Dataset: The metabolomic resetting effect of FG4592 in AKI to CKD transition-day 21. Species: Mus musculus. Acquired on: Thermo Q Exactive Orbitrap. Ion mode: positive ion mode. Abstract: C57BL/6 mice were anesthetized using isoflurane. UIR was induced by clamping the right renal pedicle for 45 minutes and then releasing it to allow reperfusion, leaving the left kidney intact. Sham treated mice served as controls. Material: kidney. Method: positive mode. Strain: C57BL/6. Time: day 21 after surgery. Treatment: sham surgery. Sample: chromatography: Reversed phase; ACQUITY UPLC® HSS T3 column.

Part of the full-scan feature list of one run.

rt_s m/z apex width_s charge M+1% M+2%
105 205.1 1.1e6 6 - - -
105 252.1 1.0e6 6 1 13 -
105 277.1 1.0e6 7 - - -
105 229.6 9.7e5 8 - - -
105 140.1 9.6e5 6 - - -
105 359.2 8.7e5 7 - - -
105 198.1 6.3e5 6 - - -
105 198.1 5.9e5 11 - - -
105 228.1 4.9e5 8 - - -
105 216.1 4.2e5 7 - - -
106 173.1 3.9e6 5 1 5 -
106 176.1 2.1e6 7 - - -
106 237.2 1.3e6 6 1 13 7
106 198.1 7.1e5 8 - - -
106 164.0 6.2e5 8 - - -
106 307.1 5.8e5 7 - - -
106 88.0 5.5e5 24 - - -
106 220.1 5.0e5 5 - - -
106 217.1 5.0e5 5 - - -
106 93.1 4.6e5 248 - - -
106 221.2 3.4e5 7 - - -
106 139.1 3.4e5 11 - - -
108 141.1 3.2e6 6 - - -
108 174.1 2.6e6 4 - - -
108 148.1 2.4e6 16 1 6 -
108 114.1 2.1e6 8 - - -
108 289.1 1.8e6 4 - - -
108 146.0 1.2e6 6 - - -
108 320.1 1.0e6 6 - - -
108 160.1 9.9e5 8 - - -
108 248.1 9.7e5 6 1 21 -
108 164.0 7.8e5 6 1 21 -
108 202.1 7.7e5 7 - - -
108 148.0 7.4e5 7 - - -
108 293.1 7.3e5 8 - - -
108 276.1 6.3e5 10 - - -
108 223.0 6.0e5 7 - - -
108 95.1 5.6e5 7 - - -
108 241.0 5.1e5 7 - - -
108 99.1 4.4e5 10 - - -
108 308.1 3.9e5 10 - - -
108 306.1 2.4e5 14 - - -
109 173.1 3.9e6 6 1 5 -
109 104.1 3.0e6 16 - - -
109 249.1 2.2e6 6 - - -
109 126.1 1.1e6 15 - - -
109 276.1 8.1e5 4 - - -
109 162.1 8.0e5 4 - - -
109 200.1 5.9e5 11 - - -
109 291.0 5.5e5 6 - - -
109 187.0 5.1e5 24 - - -
109 153.0 4.9e5 11 - - -
109 167.1 4.0e5 16 - - -
109 331.3 3.6e5 23 - - -
109 168.1 2.1e5 7 - - -
109 222.1 2.0e5 14 - - -
109 212.1 2.0e5 6 - - -
111 205.1 2.5e6 17 1 13 -
111 148.1 2.2e6 6 1 7 -
111 171.1 1.8e6 10 - - -
111 324.2 1.4e6 11 - - -
111 160.0 8.7e5 9 - - -
111 114.1 7.0e5 7 - - -
111 86.1 4.7e5 30 - - -
111 121.1 4.3e5 11 - - -
111 194.1 4.2e5 11 - - -
111 90.5 3.4e5 14 - - -
111 234.0 3.0e5 9 - - -
111 287.1 2.7e5 11 - - -
112 129.1 8.4e5 8 - - -
112 98.5 8.1e5 25 - - -
112 145.1 4.3e5 7 - - -
112 115.1 2.4e5 16 - - -
112 127.1 2.1e5 13 - - -
113 123.1 1.0e6 6 - - -
113 131.0 3.3e5 23 - - -
113 320.2 2.6e5 6 - - -
113 212.0 2.3e5 22 - - -
115 325.0 1.8e6 14 - - -
115 254.1 1.3e6 6 - - -
115 143.1 4.5e5 13 - - -
115 99.1 4.4e5 19 - - -
116 127.0 3.0e6 13 - - -
116 145.0 2.7e6 4 1 15 22
116 137.0 2.2e6 14 - - -
116 245.1 2.0e6 6 - - -
116 199.2 1.5e6 23 - - -
116 126.1 1.1e6 19 - - -
116 230.0 9.2e5 9 - - -
116 200.1 5.8e5 9 - - -
116 107.1 5.5e5 20 - - -
116 111.1 4.1e5 10 - - -
116 201.0 4.0e5 21 - - -
116 155.1 3.7e5 7 - - -
116 242.6 3.3e5 6 - - -
116 97.0 2.5e5 30 - - -
118 132.1 3.4e6 6 1 3 -
118 172.1 2.0e6 9 1 9 -
118 128.1 1.9e6 15 - - -
118 176.0 1.4e6 4 - - -
118 256.1 1.0e6 4 - - -
118 190.1 8.1e5 7 - - -
118 224.1 7.2e5 10 - - -
118 190.1 6.0e5 4 - - -
118 210.1 5.8e5 8 - - -
118 428.0 5.1e5 15 - - -
118 167.1 4.6e5 4 - - -
118 188.1 4.6e5 7 - - -
118 357.2 2.6e5 7 - - -
119 112.1 3.7e6 6 1 4 28
119 192.0 3.0e6 6 - - -
119 205.1 2.4e6 9 - - -
119 123.1 1.3e6 45 - - -
119 130.1 1.1e6 7 - - -
119 160.1 4.7e5 6 - - -
119 252.6 3.0e5 9 - - -
119 180.1 2.9e5 12 - - -
121 111.1 9.7e5 8 - - -
121 431.0 9.4e5 6 - - -
121 141.1 8.5e5 6 - - -
121 391.3 7.5e5 35 - - -
122 116.1 3.7e6 9 - - -
122 219.1 3.0e6 8 - - -
122 218.1 3.0e6 4 - - -
122 144.1 1.3e6 12 - - -
122 203.1 1.1e6 8 - - -
122 222.0 9.3e5 4 - - -
122 120.1 7.0e5 12 - - -
122 351.2 5.8e5 7 - - -
122 257.1 2.2e5 10 - - -
123 196.1 3.5e6 8 - - -
123 219.1 3.5e6 3 - - -
123 102.1 3.2e6 11 1 7 -
123 254.1 2.9e6 5 - - -
123 304.1 2.8e6 3 - - -
123 154.0 2.6e6 9 1 19 -
123 217.1 2.4e6 3 - - -
123 217.1 2.2e6 6 - - -
123 244.1 2.0e6 5 - - -
123 173.1 1.9e6 5 - - -
123 226.1 1.5e6 9 - - -
123 225.0 1.4e6 5 - - -
123 100.0 1.2e6 6 - - -
123 283.1 1.2e6 9 - - -
123 313.0 1.1e6 5 - - -
123 245.1 1.1e6 3 - - -
123 191.1 1.0e6 10 - - -
123 227.1 1.0e6 6 - - -
123 203.1 1.0e6 4 - - -
123 174.1 9.6e5 12 - - -
123 287.1 9.4e5 5 - - -
123 212.1 8.6e5 9 - - -
123 156.1 8.5e5 5 - - -
123 192.1 7.8e5 7 - - -
123 321.1 7.8e5 6 - - -
123 277.2 7.4e5 5 - - -
123 218.1 6.6e5 6 - - -
123 275.1 5.4e5 5 - - -
123 92.7 4.3e5 5 - - -
123 307.1 4.0e5 4 - - -
123 122.1 3.0e5 23 - - -
123 333.2 2.8e5 9 - - -
124 362.1 3.8e6 3 - - -
124 190.1 3.5e6 6 - - -
124 124.0 3.5e6 6 1 12 27
124 157.1 3.4e6 6 - - -
124 282.1 3.4e6 5 - - -
124 146.1 3.4e6 5 - - -
124 193.1 3.3e6 5 - - -
124 119.0 3.1e6 5 - - -
124 131.1 3.0e6 7 - - -
124 172.1 3.0e6 5 1 10 -
124 156.1 2.9e6 5 1 10 -
124 199.2 2.9e6 8 1 16 19
124 183.1 2.8e6 8 - - -
124 168.1 2.7e6 5 1 16 -
124 271.1 2.5e6 3 - - -
124 190.1 2.4e6 6 - - -
124 277.1 2.4e6 3 - - -
124 312.1 2.4e6 6 - - -
124 326.0 2.1e6 5 - - -
124 245.1 2.1e6 5 1 16 25
124 364.1 2.1e6 5 - - -
124 218.1 2.0e6 5 - - -
124 212.1 2.0e6 5 - - -
124 327.0 2.0e6 5 - - -
124 307.1 1.9e6 6 1 15 -
124 125.1 1.8e6 5 - - -
124 232.2 1.8e6 3 - - -
124 229.2 1.8e6 3 - - -
124 215.1 1.7e6 3 - - -
124 231.1 1.6e6 8 - - -
124 291.2 1.6e6 5 - - -
124 261.1 1.6e6 6 - - -
124 170.1 1.5e6 5 - - -
124 347.2 1.4e6 5 - - -
124 199.1 1.4e6 5 - - -
124 230.1 1.4e6 5 - - -
124 111.1 1.4e6 6 - - -
124 264.1 1.3e6 8 - - -
124 163.1 1.3e6 6 - - -
124 169.0 1.3e6 6 - - -
124 194.1 1.2e6 5 1 17 -
124 313.1 1.1e6 7 - - -
124 301.2 1.1e6 5 - - -
124 201.1 1.1e6 9 - - -
124 129.1 1.0e6 11 - - -
124 228.2 9.3e5 7 - - -
124 231.1 9.1e5 6 - - -
124 260.2 9.0e5 5 - - -
124 234.1 9.0e5 7 - - -
124 87.0 8.3e5 5 - - -
124 163.1 7.1e5 6 - - -
124 142.1 6.5e5 16 - - -
124 180.1 6.5e5 5 - - -
124 299.0 5.8e5 6 - - -
124 143.1 4.9e5 5 - - -
124 154.0 4.5e5 16 - - -
124 336.1 4.0e5 5 - - -
124 431.1 3.4e5 5 - - -
124 238.1 3.3e5 22 - - -
124 334.1 3.2e5 16 - - -
124 378.1 3.1e5 8 - - -
124 779.4 3.1e5 9 - - -
124 141.1 2.6e5 10 - - -
124 211.1 2.5e5 19 - - -
124 108.0 2.0e5 12 - - -
126 228.1 2.9e6 5 - - -
126 131.0 2.4e6 6 - - -
126 84.0 1.8e6 5 - - -
126 182.1 8.9e5 7 - - -
126 182.1 8.5e5 6 - - -
126 100.0 5.2e5 81 - - -
126 171.1 5.1e5 6 - - -
126 111.0 5.0e5 7 - - -
126 129.1 4.9e5 33 - - -
126 96.0 4.8e5 6 - - -
126 98.1 4.1e5 32 - - -
126 326.1 2.7e5 4 - - -
127 171.1 2.3e6 16 1 13 12
127 164.1 1.6e6 7 1 11 -
127 460.2 1.2e6 5 - - -
127 118.1 8.0e5 9 - - -
127 344.1 6.6e5 6 - - -
127 127.1 6.1e5 7 - - -
127 95.0 5.7e5 7 - - -
127 91.1 4.7e5 6 - - -
127 88.1 3.1e5 13 - - -
128 156.0 9.2e5 8 1 19 -
128 267.1 8.5e5 7 - - -
128 110.0 7.9e5 19 - - -
128 126.1 7.6e5 7 - - -
128 129.1 6.9e5 4 - - -
128 174.1 4.0e5 10 - - -
128 325.2 3.8e5 5 - - -
128 162.1 3.7e5 4 - - -
128 223.1 3.5e5 4 - - -
128 161.1 2.5e5 5 - - -
129 119.0 3.2e6 5 - - -
129 153.0 2.8e6 4 1 18 16
129 116.1 1.9e6 61 - - -
129 194.1 1.7e6 16 - - -
129 155.0 1.5e6 36 - - -
129 119.1 1.0e6 27 - - -
129 164.1 9.5e5 5 1 18 -
129 121.1 8.4e5 10 - - -
129 83.1 6.9e5 29 - - -
129 125.1 2.4e5 11 - - -
129 122.1 2.3e5 82 - - -
131 230.1 3.2e6 7 - - -
131 111.1 1.2e6 7 - - -
131 261.1 1.1e6 10 - - -
131 151.1 1.1e6 20 - - -
131 126.1 1.0e6 6 - - -
131 174.1 7.0e5 7 - - -
131 89.1 5.1e5 7 - - -
131 162.1 3.3e5 13 - - -
131 145.1 2.9e5 7 - - -
131 146.1 2.2e5 17 - - -
132 132.1 2.7e6 10 1 5 -
132 128.1 1.8e6 16 - - -
132 205.1 1.7e6 4 - - -
132 224.1 5.9e5 8 - - -
132 125.1 3.1e5 33 - - -
132 167.1 2.6e5 8 - - -
132 221.2 2.5e5 16 - - -
132 148.1 2.4e5 61 - - -
132 140.0 2.3e5 11 - - -
134 136.1 3.5e6 9 - - -
134 127.0 2.5e6 17 1 16 29
134 129.1 9.7e5 6 - - -
134 133.0 7.0e5 6 - - -
134 166.1 6.2e5 53 - - -
134 87.0 6.1e5 19 - - -
134 234.9 4.4e5 35 - - -
134 195.1 2.2e5 19 - - -
135 156.0 9.5e5 12 - - -
135 114.1 6.8e5 12 - - -
135 132.0 6.2e5 20 - - -
135 455.1 3.6e5 15 - - -
135 152.1 3.4e5 6 - - -
135 217.2 3.1e5 14 - - -
137 182.1 2.2e6 13 - - -
137 147.1 3.7e5 6 - - -
137 179.1 2.3e5 17 - - -
138 130.1 9.9e5 19 - - -
138 120.1 7.9e5 12 - - -
138 148.1 6.4e5 35 - - -
138 162.1 2.6e5 10 - - -
139 205.1 3.2e6 9 - - -
139 194.1 2.3e6 7 1 19 -
139 144.1 2.0e6 15 1 5 -
139 224.1 1.3e6 7 - - -
139 126.1 1.1e6 41 1 17 -
139 158.1 9.1e5 17 - - -
139 115.0 6.5e5 19 - - -
139 133.0 6.2e5 6 - - -
139 110.1 4.4e5 69 - - -
139 99.1 4.1e5 10 - - -
139 106.1 3.8e5 60 - - -
139 211.1 2.4e5 22 - - -
141 132.1 2.6e6 7 1 7 -
141 364.1 8.8e5 9 - - -
141 216.1 6.2e5 7 - - -
141 237.2 4.9e5 12 - - -
141 221.1 3.6e5 17 - - -
141 169.1 3.5e5 16 - - -
141 135.1 3.3e5 26 - - -
141 250.1 2.9e5 6 - - -
141 167.1 2.9e5 65 - - -
141 112.1 2.8e5 28 - - -
141 170.1 2.5e5 7 - - -
141 179.1 2.5e5 16 - - -
141 332.5 2.4e5 9 - - -
142 140.1 5.0e5 16 - - -
142 276.1 2.5e5 9 - - -
142 296.1 2.5e5 16 - - -
144 127.0 2.4e6 7 - - -
144 114.0 1.7e6 276 1 16 -
144 128.1 1.5e6 6 - - -
144 314.1 1.3e6 20 1 17 -
144 224.1 1.2e6 10 1 15 -
144 120.1 6.6e5 12 - - -
144 250.1 6.1e5 6 - - -
144 99.1 4.0e5 12 - - -
144 174.1 3.0e5 12 - - -
144 232.1 2.9e5 10 - - -
145 205.1 2.8e6 15 - - -
145 145.0 2.6e6 33 - - -
145 171.1 2.1e6 19 1 11 -
145 204.1 9.1e5 9 - - -
145 129.0 8.9e5 178 - - -
145 160.0 7.6e5 27 - - -
145 147.0 5.8e5 29 - - -
145 153.1 4.0e5 18 - - -
145 282.9 3.1e5 9 - - -
147 107.1 4.9e5 39 - - -
147 276.1 3.9e5 10 - - -
147 168.1 3.3e5 36 - - -
148 144.1 1.1e6 4 1 13 -
148 148.0 7.4e5 9 - - -
148 205.1 6.9e5 10 - - -
148 193.0 5.5e5 60 - - -
148 200.1 5.2e5 7 1 18 -
148 139.1 4.8e5 31 - - -
148 180.1 4.7e5 208 - - -
148 100.1 2.7e5 33 - - -
148 139.1 2.1e5 28 - - -
150 127.0 2.6e6 7 - - -
150 294.2 1.0e6 16 - - -
150 129.1 1.0e6 18 - - -
150 104.1 8.4e5 7 - - -
150 325.2 8.1e5 25 1 13 -
150 114.1 7.7e5 10 - - -
150 182.1 6.3e5 12 - - -
150 203.1 5.5e5 16 - - -
150 167.0 3.4e5 108 - - -
150 187.1 3.2e5 25 - - -
150 192.1 2.8e5 9 - - -
150 249.1 2.3e5 26 - - -
150 200.2 2.0e5 30 - - -
151 101.1 2.1e6 20 - - -
151 200.1 1.5e6 7 1 6 -
151 156.0 9.4e5 20 1 16 -
151 160.1 5.4e5 27 - - -
151 237.2 4.4e5 7 - - -
151 608.1 3.3e5 22 - - -
151 167.1 2.3e5 23 - - -
151 113.1 2.1e5 28 - - -
153 205.1 2.8e6 10 1 14 -
153 171.1 1.9e6 7 - - -
153 136.1 9.3e5 28 - - -
153 99.5 2.2e5 32 - - -
154 127.0 2.6e6 9 1 12 18
154 284.1 2.1e6 7 - - -
154 169.0 5.0e5 9 - - -
154 219.1 4.9e5 6 - - -
154 170.1 3.0e5 17 - - -
154 231.1 2.9e5 16 - - -
154 99.0 2.8e5 9 - - -
